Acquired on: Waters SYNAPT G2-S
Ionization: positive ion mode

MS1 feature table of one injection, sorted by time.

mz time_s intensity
365.278 823 6.7e2
912.732 823 7.3e2
927.697 824 6.2e2
313.178 824 5.7e2
883.690 824 5.7e2
942.717 824 5.6e2
926.697 825 5.7e2
883.698 825 7.4e2
111.092 825 5.4e2
605.549 826 6.1e2
929.738 826 1.1e3
937.745 826 7.6e2
928.723 826 5.1e2
618.618 826 7.3e2
956.734 826 7.0e2
785.592 826 6.6e2
909.714 827 1.1e3
570.457 827 8.9e2
925.681 827 7.4e2
794.678 827 5.3e2
658.505 827 7.8e2
256.263 827 5.6e2
956.742 828 5.3e2
633.635 828 5.2e2
745.452 829 6.5e2
615.491 829 1.0e3
881.681 829 6.0e2
430.389 830 8.0e2
663.448 830 7.2e2
149.024 830 5.8e2
615.496 831 1.1e3
780.672 831 6.3e2
886.718 831 5.6e2
614.484 831 8.5e2
910.716 831 7.8e2
927.693 831 6.1e2
313.274 831 5.9e2
957.709 831 5.3e2
885.713 831 7.5e2
658.511 832 5.7e2
607.355 832 1.1e3
413.266 832 7.3e2
615.504 832 6.5e2
883.699 832 8.4e2
522.597 832 1.2e3
482.404 832 7.1e2
913.732 832 5.7e2
746.565 832 5.3e2
240.233 835 8.7e2
383.331 836 2.3e3
929.744 836 9.0e2
443.335 836 5.2e2
361.366 836 8.5e2
179.071 836 7.3e2
618.614 836 6.7e2
663.446 836 5.9e2
664.455 836 5.3e2
664.463 836 6.8e2
731.435 836 5.6e2
797.626 836 5.4e2
577.518 837 1.3e3
941.696 837 6.1e2
943.716 837 5.2e2
615.485 837 8.3e2
614.486 837 6.9e2
605.550 837 6.0e2
929.713 837 6.1e2
355.283 837 6.3e2
393.298 837 5.9e2
575.502 837 1.2e3
632.635 838 1.4e3
884.700 838 5.1e2
526.430 838 7.9e2
927.700 838 7.4e2
910.719 838 9.4e2
942.704 839 5.9e2
311.255 839 5.5e2
885.708 839 6.0e2
923.693 839 5.7e2
576.505 839 5.9e2
926.696 840 5.6e2
523.598 840 6.1e2
956.741 840 6.9e2
270.279 840 1.5e3
912.734 840 9.6e2
929.747 840 6.8e2
721.504 840 6.2e2
282.279 841 6.3e2
312.363 842 9.2e2
467.370 842 5.8e2
551.503 842 5.2e2
925.694 842 1.3e3
604.602 842 7.1e2
941.700 842 6.5e2
929.737 842 1.3e3
369.352 842 7.8e2
927.712 843 7.8e2
913.732 843 7.7e2
311.254 843 5.1e2
182.190 844 1.4e3
601.517 844 7.1e2
663.453 844 1.1e3
658.511 844 5.3e2
268.263 845 6.5e2
887.725 845 6.4e2
955.681 845 6.1e2
745.454 845 6.2e2
927.702 845 8.5e2
600.506 846 1.2e3
926.707 846 5.5e2
942.711 846 5.5e2
909.714 846 1.5e3
797.620 846 7.0e2
576.509 846 6.5e2
953.741 846 5.5e2
605.477 846 5.3e2
607.565 846 1.9e3
441.297 846 1.0e3
930.741 846 8.4e2
883.701 846 8.6e2
795.692 846 7.2e2
911.728 847 1.6e3
792.671 847 5.1e2
311.257 847 7.5e2
467.373 847 6.5e2
771.608 847 6.4e2
313.178 847 5.6e2
473.399 847 1.3e3
301.211 847 1.3e3
925.703 847 1.1e3
913.747 847 8.7e2
1159.822 847 5.5e2
928.703 847 5.4e2
608.569 847 1.0e3
295.195 847 7.5e2
400.378 847 6.4e2
616.500 847 5.9e2
929.703 847 5.8e2
578.523 847 6.4e2
929.737 849 1.2e3
885.713 849 7.9e2
943.718 849 6.7e2
311.254 849 5.2e2
911.733 850 1.2e3
618.619 850 8.9e2
941.708 850 6.0e2
589.483 850 5.4e2
878.740 850 5.3e2
766.653 850 9.3e2
794.686 850 9.3e2
956.750 850 5.6e2
615.496 851 1.1e3
945.718 851 5.6e2
899.690 851 5.3e2
956.736 851 6.8e2
413.268 851 6.5e2
617.511 851 6.4e2
591.498 851 6.0e2
664.459 851 5.6e2
599.503 851 2.6e3
912.726 851 1.1e3
744.948 851 9.8e2
337.274 851 6.3e2
663.461 851 7.1e2
954.721 851 6.4e2
766.644 851 5.3e2
775.938 853 5.2e2
930.752 853 6.0e2
785.586 853 5.2e2
925.685 854 7.9e2
607.355 854 6.0e2
957.749 854 5.8e2
603.534 854 5.7e2
632.633 854 1.2e3
910.716 854 8.4e2
672.525 854 5.5e2
591.497 854 5.4e2
441.301 855 7.5e2
766.651 855 7.3e2
493.387 855 7.2e2
969.726 855 5.1e2
937.753 855 6.3e2
799.570 855 6.1e2
240.232 856 1.1e3
927.702 856 7.5e2
775.929 856 6.6e2
337.271 856 5.2e2
925.705 856 1.0e3
384.335 856 7.7e2
745.449 856 7.1e2
589.483 856 5.3e2
911.731 856 1.5e3
794.681 856 7.3e2
766.658 856 7.1e2
721.511 857 5.9e2
885.721 857 7.2e2
929.729 857 1.4e3
337.275 857 5.8e2
937.745 857 6.3e2
522.601 858 7.7e2
